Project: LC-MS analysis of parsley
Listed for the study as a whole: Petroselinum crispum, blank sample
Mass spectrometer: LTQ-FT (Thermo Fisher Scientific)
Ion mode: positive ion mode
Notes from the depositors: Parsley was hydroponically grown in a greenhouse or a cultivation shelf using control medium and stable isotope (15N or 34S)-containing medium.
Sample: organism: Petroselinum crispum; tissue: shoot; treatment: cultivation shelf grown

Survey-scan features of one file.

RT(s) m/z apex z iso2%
4397 460.7527 3.8e4 - -
4399 691.1198 1.0e5 - -
4399 789.8483 9.0e4 - -
4399 552.8912 6.6e4 - -
4401 552.9277 3.8e4 - -
4404 599.3932 7.4e4 - -
4404 502.6322 4.3e4 - -
4412 476.2768 8.6e4 1 -
4429 259.1802 6.5e4 - -
4431 615.4040 1.4e5 1 11
4435 259.1804 9.4e4 1 -
4476 253.0858 6.5e4 - -
4494 552.8747 4.6e4 - -
4498 633.1962 3.7e4 1 -
4500 622.1592 7.1e4 2 -
4500 671.1518 4.5e4 1 -
4502 614.3376 1.1e5 - -
4502 492.6112 8.4e4 2 -
4502 765.1985 4.3e4 2 -
4502 1105.7806 4.1e4 - -
4502 507.6161 4.0e4 - -
4502 287.0948 3.7e4 - -
4504 203.0328 9.0e4 - -
4504 650.2233 6.0e4 1 -
4504 233.0443 4.4e4 - -
4506 641.2606 8.8e4 - -
4506 893.2369 5.3e4 - -
4506 630.1452 4.5e4 2 -
4506 620.2115 3.9e4 - -
4509 603.1858 1.2e5 1 -
4509 492.6114 1.1e5 - -
4509 691.0881 7.3e4 - -
4509 394.9186 5.6e4 - -
4509 621.7357 4.5e4 - -
4509 957.1271 4.5e4 - -
4509 517.2220 4.2e4 - -
4511 967.4190 1.3e5 - -
4511 789.8178 1.3e5 - -
4511 1105.7319 9.2e4 - -
4511 394.9146 8.8e4 - -
4511 460.7355 8.3e4 - -
4511 368.5905 8.1e4 - -
4511 425.2943 7.9e4 - -
4511 673.0999 7.7e4 - -
4511 841.1266 7.5e4 - -
4511 921.4512 6.9e4 - -
4511 893.7402 5.3e4 - -
4511 750.9872 5.1e4 - -
4511 204.0373 5.0e4 - -
4511 518.5884 4.9e4 - -
4511 1120.6706 4.8e4 - -
4511 565.6066 4.2e4 - -
4511 642.2638 4.1e4 - -
4511 963.5339 3.9e4 - -
4513 673.2218 1.4e5 - -
4513 1127.6353 1.3e5 - -
4513 1122.3597 1.3e5 - -
4513 748.6437 1.2e5 - -
4513 675.7500 1.1e5 - -
4513 481.7787 8.4e4 - -
4513 520.4633 8.2e4 2 -
4513 518.8377 7.6e4 2 -
4513 847.0658 7.3e4 - -
4513 287.0832 6.4e4 - -
4513 671.9648 5.4e4 - -
4513 479.8515 5.1e4 - -
4513 561.6343 4.6e4 - -
4514 1124.1131 1.4e5 - -
4514 519.2118 1.4e5 - -
4514 560.3226 1.4e5 - -
4514 789.8331 1.3e5 - -
4514 502.6268 1.3e5 - -
4514 244.0604 1.3e5 - -
4514 563.8340 1.2e5 - -
4514 1382.1683 1.1e5 - -
4514 736.6937 1.0e5 - -
4514 599.6367 9.8e4 - -
4514 859.2585 9.7e4 1 -
4514 518.4639 9.3e4 2 -
4514 483.0720 9.1e4 - -
4514 1105.7500 9.0e4 - -
4514 481.1346 8.8e4 - -
4514 394.9226 8.7e4 - -
4514 502.6381 8.6e4 - -
4514 921.4683 8.2e4 - -
4514 562.0729 8.0e4 - -
4514 516.9744 7.8e4 - -
4514 425.3018 7.7e4 - -
4514 1348.9193 7.7e4 - -
4514 460.7418 7.5e4 - -
4514 1353.9952 7.5e4 - -
4514 1343.8823 7.4e4 - -
4514 613.6915 6.9e4 - -
4514 839.1651 6.8e4 - -
4514 517.3458 6.3e4 - -
4514 519.9620 6.1e4 - -
4514 450.5051 6.0e4 - -
4514 595.1568 5.9e4 1 -
4514 480.7061 5.5e4 - -
4514 502.6091 5.3e4 - -
4514 845.0766 4.6e4 - -
4514 480.1717 4.5e4 - -
4514 448.5400 4.2e4 - -
4514 837.2131 4.2e4 - -
4514 518.7129 4.0e4 - -
4514 743.1747 4.0e4 2 -
4514 559.0172 3.9e4 - -
4514 559.8867 3.9e4 - -
4514 521.0914 3.7e4 - -
4514 745.5416 3.7e4 - -
4516 552.8949 1.3e5 - -
4516 490.1331 8.2e4 2 -
4516 482.1014 8.0e4 - -
4516 502.6332 7.9e4 - -
4516 244.0591 6.5e4 - -
4516 613.1635 6.4e4 - -
4516 611.1311 6.1e4 - -
4516 368.5962 5.4e4 - -
4516 394.9279 5.0e4 - -
4516 368.6001 4.8e4 - -
4516 425.3055 4.6e4 - -
4516 460.7487 4.4e4 - -
4516 737.1969 4.0e4 - -
4516 465.1149 3.9e4 - -
4516 735.6666 3.8e4 2 -
4518 677.0213 1.0e5 - -
4518 590.2018 9.6e4 1 -
4518 584.1602 8.9e4 - -
4518 651.1552 8.5e4 - -
4518 599.1374 6.3e4 - -
4518 1163.3733 5.4e4 - -
4518 368.6034 4.2e4 - -
4518 564.7190 4.1e4 - -
4518 1118.8719 4.0e4 - -
4518 450.2232 3.9e4 - -
4518 516.7267 3.8e4 - -
4518 288.0868 3.8e4 - -
4518 670.7127 3.7e4 - -
4520 747.0897 1.2e5 - -
4520 520.7143 9.8e4 - -
4520 1125.8712 9.1e4 - -
4520 846.0700 9.1e4 - -
4520 520.3378 7.5e4 - -
4520 560.7591 7.2e4 - -
4520 674.4836 7.1e4 - -
4520 518.0907 6.8e4 - -
4520 519.5867 6.5e4 - -
4520 615.7916 6.5e4 - -
4520 1129.4046 6.3e4 - -
4520 751.7713 6.1e4 - -
4520 517.4698 5.0e4 - -
4520 840.1446 4.9e4 - -
4520 1162.3705 4.6e4 - -
4520 450.7873 4.2e4 - -
4520 327.6855 4.1e4 - -
4520 499.1196 3.8e4 - -
4522 552.9080 1.4e5 - -
4522 691.1393 1.4e5 - -
4522 612.6467 1.1e5 - -
4522 691.1220 1.1e5 - -
4522 552.9157 1.1e5 - -
4522 502.6454 9.9e4 - -
4522 789.8697 8.5e4 - -
4522 480.4922 8.4e4 - -
4522 490.6350 7.6e4 - -
4522 612.6621 7.3e4 - -
4522 394.9389 7.3e4 - -
4522 966.1204 7.2e4 - -
4522 517.9663 6.9e4 - -
4522 483.7214 6.6e4 - -
4522 478.6098 6.5e4 - -
4522 519.7117 6.5e4 2 -
4522 516.2328 6.5e4 - -
4522 610.5681 6.3e4 - -
4522 287.0834 6.2e4 - -
4522 518.3395 6.1e4 - -
4522 425.3182 5.0e4 - -
4522 368.6087 4.8e4 - -
4522 960.9606 4.5e4 - -
4522 735.1652 4.4e4 - -
4522 611.6049 4.2e4 - -
4522 480.8132 3.7e4 - -
4524 328.1179 1.3e5 1 -
4524 244.0604 1.1e5 - -
4524 678.1741 5.6e4 - -
4526 552.9013 1.2e5 - -
4526 469.6200 8.1e4 - -
4526 584.6614 6.6e4 - -
4526 1105.7710 6.6e4 - -
4526 253.0858 4.8e4 - -
4526 394.9323 4.6e4 - -
4526 752.2372 4.5e4 - -
4526 660.3950 4.1e4 - -
4527 767.2100 9.0e4 1 -
4527 813.2301 6.7e4 2 -
4527 289.0979 5.8e4 - -
4527 593.6533 4.8e4 - -
4529 517.1855 8.7e4 1 -
4531 751.2359 9.9e4 1 -
4537 614.3433 7.3e4 - -
